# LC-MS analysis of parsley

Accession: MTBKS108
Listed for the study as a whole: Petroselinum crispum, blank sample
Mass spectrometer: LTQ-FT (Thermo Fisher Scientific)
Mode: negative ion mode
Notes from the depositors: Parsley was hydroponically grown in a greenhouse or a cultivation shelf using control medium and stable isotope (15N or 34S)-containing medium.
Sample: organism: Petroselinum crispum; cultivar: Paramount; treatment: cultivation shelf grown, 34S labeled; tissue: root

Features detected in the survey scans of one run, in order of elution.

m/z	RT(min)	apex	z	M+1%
935.2978	53.41	3.4e4	1	50
941.4751	53.41	1.3e4	1	54
874.3018	53.45	3.3e4	1	17
582.2292	53.45	1.7e4	1	38
559.1092	53.45	1.6e4	1	31
871.3025	53.45	1.5e4	-	-
559.1456	53.45	1.4e4	1	22
499.2186	53.49	5.0e4	1	26
743.2190	53.49	4.0e4	1	32
585.1823	53.49	3.9e4	1	23
493.2290	53.49	2.1e4	-	-
685.3802	53.49	2.0e4	1	46
1115.3778	53.49	1.4e4	1	53
513.1350	53.49	1.3e4	1	30
637.1773	53.58	1.8e4	1	33
683.1978	53.62	1.4e4	1	36
539.0877	53.66	2.6e4	-	-
803.2044	53.70	6.3e4	1	43
861.2614	53.74	6.8e4	1	44
529.0990	53.74	5.2e4	-	-
569.2452	53.74	2.3e4	-	-
859.3194	53.77	3.2e4	1	49
614.1948	53.81	1.8e4	-	-
552.7757	53.81	1.5e4	-	-
1117.8805	53.84	5.1e4	3	111
1246.5880	53.84	4.3e4	1	103
964.8348	53.84	3.6e4	-	-
517.7219	53.84	3.6e4	-	-
962.2576	53.84	3.4e4	-	-
562.9546	53.84	3.3e4	-	-
747.0984	53.84	3.0e4	-	-
967.4258	53.84	3.0e4	-	-
563.8358	53.84	2.4e4	-	-
959.6943	53.84	2.4e4	-	-
677.0240	53.84	2.3e4	-	-
748.6511	53.84	2.3e4	-	-
560.3277	53.84	2.1e4	-	-
518.4671	53.84	1.9e4	-	-
1251.5676	53.84	1.9e4	1	83
1182.0657	53.84	1.8e4	2	133
